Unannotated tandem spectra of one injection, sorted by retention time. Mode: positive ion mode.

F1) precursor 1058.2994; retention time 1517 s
267.0388 22
268.0111 13
269.0245 13
281.0298 46
282.0266 27
282.9888 37
284.0800 17
285.2380 10
328.0364 10
341.0646 13
342.0395 15
343.0815 23
344.1043 13
355.0465 99
356.0446 57
357.0654 100
358.1823 45
359.0985 17
429.0647 32
430.0667 23
431.1342 70
432.1234 14
433.0810 13
502.9907 24
504.1531 32
505.1367 56
506.1353 13
507.1973 20

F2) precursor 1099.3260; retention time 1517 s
349.4197 6
464.3262 55
490.3735 18
495.4417 5
523.4233 78
577.6424 53
685.5402 4
789.1318 51
814.7436 20
951.0844 24
954.3674 36
956.0922 9
1013.8640 13
1039.5585 17
1040.8169 100
1042.0734 31
1081.0803 23
1082.0110 17

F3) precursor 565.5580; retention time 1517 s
113.0201 13
125.1548 2
127.0839 20
137.1335 8
139.1579 4
141.1585 18
155.1068 20
169.1183 23
179.1535 2
183.1839 27
211.1837 6
225.2518 5
235.2287 2
239.2078 17
253.2010 36
257.2523 9
281.2906 14
282.2528 4
297.2699 40
298.2375 2
299.1910 5
309.2125 100
321.3586 2
325.4059 3
327.2916 4
547.5641 8
548.2793 2

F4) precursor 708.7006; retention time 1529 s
184.1499 10
196.0641 13
268.2124 10
327.3599 32
358.3630 58
391.4306 6
393.4533 23
399.4282 22
421.4518 36
437.5065 9
466.5500 5
561.2618 20
574.4728 4
589.6202 5
611.0954 6
614.8268 33
632.6139 76
645.3887 3
648.7399 40
649.8131 43
650.4990 87
651.7587 20
655.6849 11
672.4374 8
675.7627 100
688.5944 8
690.5156 76
691.7835 7

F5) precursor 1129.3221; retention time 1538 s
149.0459 51
150.0468 10
167.0563 44
221.0857 66
222.0868 12
225.0443 67
226.0464 18
239.0964 76
240.0968 20
281.0517 26
282.0540 9
285.0108 42
286.0122 12
299.0636 86
300.0637 36
341.0205 21
342.0190 5
344.9804 20
355.0717 85
356.0728 39
359.0305 100
360.0319 43
400.9848 9
415.0363 23
416.0402 14
418.9985 8
429.0930 15
1106.0342 5

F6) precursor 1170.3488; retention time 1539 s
268.2920 69
338.3476 14
837.7963 9
858.6652 44
1012.8825 20
1023.0705 68
1050.8076 17
1108.1587 23
1109.0930 34
1111.8167 14
1112.6307 47
1135.9005 100
1153.0804 74
1154.9050 4

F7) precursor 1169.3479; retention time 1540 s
351.3769 31
571.3735 47
574.2465 41
705.6135 17
834.8686 52
836.1138 11
891.5458 22
938.0540 98
955.0878 59
1024.2875 7
1029.3566 14
1039.3719 41
1051.0430 57
1052.6951 39
1068.2059 35
1083.8291 100
1100.8099 17
1142.7582 6
1150.9877 53
1151.9015 44
1152.9174 39
1167.6553 56

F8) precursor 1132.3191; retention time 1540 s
149.0453 75
151.0423 26
167.0564 45
221.0857 47
222.0868 35
225.0440 80
239.0973 91
240.0974 55
241.0927 44
281.0510 49
285.0117 37
287.0083 40
288.0098 40
299.0635 100
300.0637 40
301.0620 71
302.0595 24
355.0709 73
356.0701 36
357.0706 83
359.0294 49
360.0307 70
361.0292 100
402.9882 24
790.4694 26
862.9424 24
874.8059 33
930.6399 28

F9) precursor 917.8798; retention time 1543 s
268.3012 5
338.3070 9
367.3335 100
605.6010 42
618.5963 2
917.8801 37

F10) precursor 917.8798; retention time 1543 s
367.6693 100
605.9484 100
618.7048 3
899.9117 14

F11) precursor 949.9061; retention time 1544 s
132.0662 2
268.3014 8
338.3072 18
399.3601 100
605.6013 73
949.9078 3

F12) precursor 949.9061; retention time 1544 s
268.3210 4
399.6787 100
605.6259 67
606.2819 45

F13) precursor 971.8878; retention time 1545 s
634.7342 3
840.9988 5
896.0800 4
940.0555 100
941.0245 34
954.0547 4
955.0563 2

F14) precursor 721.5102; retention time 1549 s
184.1550 99
255.2154 34
365.4472 22
366.4246 12
397.2532 94
464.5101 21
465.4548 15
497.4340 12
523.5524 16
533.6183 13
540.5662 13
548.6263 12
580.6490 18
595.2957 23
597.6495 14
601.5602 17
623.6354 46
639.3608 45
652.9406 20
661.3069 43
662.5701 16
663.6951 20
665.5983 25
674.7384 20
677.1110 20
685.7106 12
702.7585 95
703.7798 100

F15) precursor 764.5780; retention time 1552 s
414.3760 3
428.3494 2
482.5450 2
491.4382 2
497.5067 13
507.2836 3
517.4528 3
623.2752 10
638.3365 3
663.6242 4
666.5820 2
678.7244 3
682.3107 4
695.9641 2
696.6894 4
703.9886 4
704.8322 2
705.6820 5
706.5462 11
718.6644 3
721.3944 4
728.5899 5
729.8751 5
733.0034 3
745.6058 44
746.6107 100
747.5901 11
748.6263 5

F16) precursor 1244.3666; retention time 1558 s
622.2198 11
750.5585 22
864.6350 23
896.8876 65
906.7208 13
924.0060 68
1038.2112 24
1124.1250 56
1128.0858 5
1158.8829 27
1183.5048 27
1184.7167 34
1193.3190 58
1225.1536 20
1226.0386 71
1226.9127 100

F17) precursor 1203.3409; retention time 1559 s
149.0457 54
167.0562 38
177.9283 9
221.0852 66
222.0874 12
225.0444 79
226.0445 16
239.0962 68
240.0974 15
281.0520 26
282.0534 7
285.0114 42
286.0123 14
299.0633 100
300.0649 19
341.0187 26
344.9797 17
355.0713 63
356.0725 30
359.0304 79
360.0318 42
400.9887 11
415.0390 27
416.0392 12
419.0000 13
419.9975 11
429.0931 14
841.1908 8

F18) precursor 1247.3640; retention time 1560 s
874.9450 14
1146.1030 100
1195.9779 86
1201.6448 37
1203.5078 8
1217.3947 29

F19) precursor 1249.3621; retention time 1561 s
301.2665 8
356.1948 39
615.2958 12
660.8356 21
803.2343 4
834.7490 6
848.9936 8
922.8037 33
937.3613 11
979.8265 14
1006.7222 7
1091.0288 5
1104.9434 3
1166.8673 20
1191.5686 18
1208.2994 12
1212.9357 4
1230.9197 100
1232.0969 22

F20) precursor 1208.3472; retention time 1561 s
281.0740 1
282.0093 1
283.0911 2
327.0507 1
340.9764 1
342.9910 1
344.0650 1
345.1064 1
355.1010 1
356.0613 2
357.1169 2
358.0540 1
359.0100 1
429.0419 2
430.1310 2
431.0352 4
432.1443 2
433.1367 2
434.1887 1
504.2164 1
505.0722 1
506.0493 1
507.0712 1
1173.0385 1
1208.3586 100

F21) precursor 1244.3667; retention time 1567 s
467.4118 19
477.4202 17
621.0093 22
804.0147 9
837.7050 16
882.7045 14
896.6877 55
910.7232 10
920.2958 13
923.7386 14
938.8384 16
942.5347 10
1103.9694 18
1112.0436 19
1113.4103 28
1119.7919 10
1154.8796 11
1156.0116 12
1161.0647 33
1164.1301 13
1177.1129 19
1184.2979 18
1186.1238 15
1186.9595 28
1202.9202 11
1210.1890 17
1226.8586 77
1228.0437 100

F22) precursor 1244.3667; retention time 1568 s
622.2745 10
897.8342 8
937.6929 6
939.3568 5
958.0526 8
960.2366 10
964.4409 6
1087.0862 8
1104.6965 6
1109.1857 8
1111.9160 13
1125.8969 8
1128.7014 6
1157.7396 8
1160.4545 7
1161.9467 7
1183.6796 6
1184.8538 5
1185.5769 8
1199.1724 6
1207.5524 11
1209.8575 11
1211.3478 5
1225.4429 35
1226.1079 100
1227.0079 59
1228.1108 9
1229.7312 8

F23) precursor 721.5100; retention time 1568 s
184.0639 94
185.0925 17
338.3632 21
364.3971 16
365.2847 13
397.3425 76
415.2685 12
462.4144 12
469.3365 13
473.4686 11
520.6484 11
554.6039 11
561.6329 10
562.6244 16
577.8604 20
581.5672 42
595.3446 68
597.5884 30
623.5911 16
636.3124 12
639.3896 56
653.3992 13
661.8534 18
662.8461 14
663.6115 31
675.3940 18
702.7003 15
703.6617 100

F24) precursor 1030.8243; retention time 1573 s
338.2521 7
479.9979 7
504.5283 28
746.8551 8
748.7841 17
766.5784 100
774.6354 9
808.7342 6
846.8709 12
847.8159 20
888.8160 21
889.8135 7
907.7850 10
940.9212 17
948.7107 85
952.9261 18
962.8475 60
970.4786 23
971.9885 19
972.8082 8
984.9880 10
987.9993 9
998.7991 9
1000.0524 7
1000.9321 23
1012.2281 15
1012.8986 31
1013.7481 14

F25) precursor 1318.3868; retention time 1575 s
698.6036 47
900.5989 35
1031.2025 58
1166.0562 100
1207.1626 40
1267.8907 44
1268.9999 46
1273.3035 20
1274.3496 89
1305.4385 13

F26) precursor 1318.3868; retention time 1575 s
823.4268 45
985.6419 43
1258.3680 76
1261.0935 34
1281.9003 61
1299.9952 100
1306.5944 74

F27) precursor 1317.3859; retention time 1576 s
614.6760 5
630.1373 3
1034.3765 11
1183.6362 25
1185.1912 8
1199.5215 8
1227.1877 3
1231.7827 12
1234.9395 8
1253.8024 7
1267.0306 7
1281.2614 15
1282.2469 17
1299.2216 100
1300.0895 12

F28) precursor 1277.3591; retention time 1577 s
265.1335 4
266.9715 6
268.0992 6
281.0271 28
282.1574 24
323.0196 4
325.0854 11
326.0026 5
327.0029 6
341.0924 29
342.0944 17
355.0796 100
356.1325 32
370.2409 9
383.0451 3
415.1537 17
416.0380 4
428.3539 7
429.1029 76
430.0895 33
503.1078 42
504.1981 27
577.1996 8
578.1337 2
1021.3342 7
1242.4047 3
1243.0811 7
1244.2787 5

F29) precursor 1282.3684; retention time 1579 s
357.1790 100
430.0955 88

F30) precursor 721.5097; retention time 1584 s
184.1299 97
185.2206 20
317.2508 21
338.2825 45
364.3907 33
397.3486 54
436.4044 23
437.3823 71
454.5370 25
574.6844 26
581.5633 46
595.5547 33
601.6737 47
623.5947 28
636.3292 40
638.8756 21
639.5332 30
643.7255 33
653.1860 35
659.0057 28
661.3834 37
663.4619 84
665.3199 25
677.7222 23
702.8477 77
703.8157 100
704.6185 21
712.8523 20

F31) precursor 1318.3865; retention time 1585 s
405.3511 24
929.4279 19
938.7740 8
1103.2223 33
1260.1672 68
1261.1351 27
1267.8950 34
1269.0415 76
1273.3151 27
1293.8649 41
1301.2854 100
1314.4285 52

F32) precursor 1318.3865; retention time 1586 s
745.5524 6
869.5917 9
888.7937 27
899.8843 19
917.9057 11
920.8574 16
1124.0728 4
1200.2747 5
1220.1016 20
1236.2418 7
1242.2755 14
1258.2788 20
1260.2195 12
1261.9637 16
1300.4109 100
1301.3209 23
1316.6724 7

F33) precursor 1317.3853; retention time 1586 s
716.6230 13
798.3854 14
904.4374 6
911.4540 3
939.4973 18
995.8226 5
1010.9207 8
1187.5433 4
1227.1681 12
1235.4371 6
1237.3114 4
1258.5814 21
1259.6221 25
1261.4520 4
1273.2949 12
1279.5835 7
1286.9762 25
1299.1372 100
1300.1049 21
1305.4606 7

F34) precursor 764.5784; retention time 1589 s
465.5714 10
467.5272 13
491.4442 15
493.5218 42
495.4403 83
497.6658 10
509.7131 4
519.5741 11
521.5391 36
523.5308 54
547.6224 15
549.6164 23
551.6815 10
575.7186 6
576.5998 6
577.6350 7
623.7114 10
663.6065 7
682.2274 8
704.6420 6
705.6533 8
706.7527 5
721.8711 4
729.7510 7
745.6180 38
746.6985 100
747.8464 12
748.7401 6

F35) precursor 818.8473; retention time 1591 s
268.3085 33
551.6291 100
552.2404 57
605.6448 14

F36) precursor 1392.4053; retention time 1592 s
1111.1912 69
1180.6263 50
1337.3723 34
1340.3752 51
1348.4003 100

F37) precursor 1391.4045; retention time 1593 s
843.3284 63
900.7789 41
972.6198 37
1317.2043 46
1333.5552 14
1348.7063 15
1360.6912 92
1374.1779 100

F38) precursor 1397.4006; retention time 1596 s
849.6099 53
1032.3497 21
1144.9233 9
1193.3195 100
1353.4404 57
1382.7780 14

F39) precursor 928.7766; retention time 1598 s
478.4911 3
504.4781 12
522.5150 4
615.7474 7
616.8354 3
617.6972 5
627.6756 7
628.6442 4
638.6519 4
643.7530 10
644.7094 10
645.6162 9
646.6109 7
664.5893 14
671.7666 14
672.6634 8
676.6719 5
690.6297 7
718.8019 3
728.8028 3
745.9108 12
796.8416 9
868.8080 19
869.9674 11
870.9811 6
910.1588 13
910.8578 100
911.7778 14

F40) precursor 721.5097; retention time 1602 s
184.1036 38
324.3822 13
339.3983 10
342.4143 11
356.3189 33
364.3530 18
365.3989 13
397.1182 14
437.2622 22
482.3890 11
535.5936 8
581.6677 15
589.6122 12
597.5539 13
601.4090 10
623.7023 12
636.4833 15
653.2222 13
660.6870 20
661.5780 47
663.3963 48
664.0507 10
665.5946 9
675.5245 8
677.4603 10
702.7567 100
703.7532 93
704.6213 15

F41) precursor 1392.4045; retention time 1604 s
433.1579 12
557.3652 25
755.7177 22
805.4906 17
817.2983 17
821.8054 17
844.7145 31
854.0222 7
959.4733 17
1111.9159 15
1173.3097 20
1262.2990 12
1326.7874 10
1330.4576 44
1332.4829 21
1336.0664 35
1351.3364 9
1357.2463 21
1371.2821 47
1374.2748 42
1375.1219 100

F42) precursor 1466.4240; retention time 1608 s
454.3378 27
590.8085 57
831.4415 29
845.8501 36
863.5151 44
864.5734 12
865.6300 14
876.7635 44
877.7874 15
878.7183 11
898.0183 41
902.9714 47
903.7031 43
951.7478 12
1187.8170 10
1190.9385 26
1399.3818 45
1404.3813 31
1409.3479 33
1414.0713 36
1445.1044 28
1449.1382 100
1463.9440 10

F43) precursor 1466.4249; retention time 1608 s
877.3882 72
885.5695 32
887.6122 46
902.5979 32
1404.9039 29
1426.4906 31
1429.5475 11
1430.4915 100
1451.7306 5

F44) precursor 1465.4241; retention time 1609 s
876.1710 100
945.4362 57
1248.5480 43
1293.1687 22
1406.0955 67
1447.4369 72

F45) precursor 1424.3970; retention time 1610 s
325.0664 9
327.0115 5
369.1881 21
429.1904 51
503.0623 10
577.2191 8
825.8490 18
828.5333 7
848.0085 10
849.6285 100
855.5879 11
870.8173 16
877.5887 6
987.6908 11
1323.9790 3
1369.5901 18
1374.4597 15
1407.3306 12

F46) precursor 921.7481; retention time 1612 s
314.8421 7
339.2855 11
349.2979 9
497.2621 22
533.2604 6
548.4830 7
574.4840 17
599.6880 14
600.5804 19
601.5602 19
604.6840 12
619.9335 8
622.5532 7
623.5902 10
624.6743 10
626.7189 7
650.5095 21
665.4641 10
668.4221 8
766.6212 18
788.6628 13
789.7775 10
823.5461 6
839.6208 9
861.8966 7
887.1002 9
904.1569 24
904.8223 100

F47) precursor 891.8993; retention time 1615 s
268.3012 6
338.3071 13
341.3542 100
605.6010 76
891.9017 5

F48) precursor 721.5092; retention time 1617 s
184.0921 92
241.2777 16
365.4095 23
381.3637 17
397.4316 52
437.0829 31
465.1249 38
479.5447 22
529.6431 16
562.6205 28
580.7113 20
581.6594 31
595.4640 26
597.4451 21
602.9739 16
605.4927 17
623.7580 47
638.7641 18
639.6476 43
653.0096 20
653.7921 16
660.8104 26
661.4319 64
662.5217 20
663.5526 38
685.8873 22
702.8774 95
703.8423 100

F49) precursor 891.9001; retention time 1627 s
268.3012 7
338.3071 14
341.3542 100
605.6010 72
891.9005 4

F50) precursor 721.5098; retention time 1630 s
183.9879 100
185.0834 12
338.3054 12
366.4487 30
381.2748 16
382.3788 17
397.3274 33
407.3254 13
427.4124 14
465.1465 15
497.4706 14
574.9298 15
580.6385 14
591.5483 18
595.5467 30
597.5415 18
605.2673 29
617.6505 18
633.5693 12
636.3704 23
637.7072 11
639.6963 24
661.4620 11
663.5547 27
675.4690 10
702.8438 54
703.6833 69
704.5557 22

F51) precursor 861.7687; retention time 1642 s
94.0646 31
94.8667 34
95.0036 33
95.0863 38
100.0840 33
111.9523 32
122.1512 37
136.1202 39
156.9420 32
184.0743 100
198.1865 74
199.1908 46
204.1833 44
226.8969 35
506.1704 36
562.7007 61
605.5167 59
660.3442 38
776.3303 41
783.5476 46
817.1183 40

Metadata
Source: Homo sapiens
Instrument: LTQ Orbitrap Velos
Study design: Lipidomics of human HEK293T cells to see how SARS-CoV-2 changes host lipids. Cells were either infected with SARS-CoV-2 or mock-infected, or transfected with individual viral proteins or an empty vector control.
Material: cells
Time: 48 h
Strain: HEK293T
Treatment: viral protein NSP11 plasmid
Dataset: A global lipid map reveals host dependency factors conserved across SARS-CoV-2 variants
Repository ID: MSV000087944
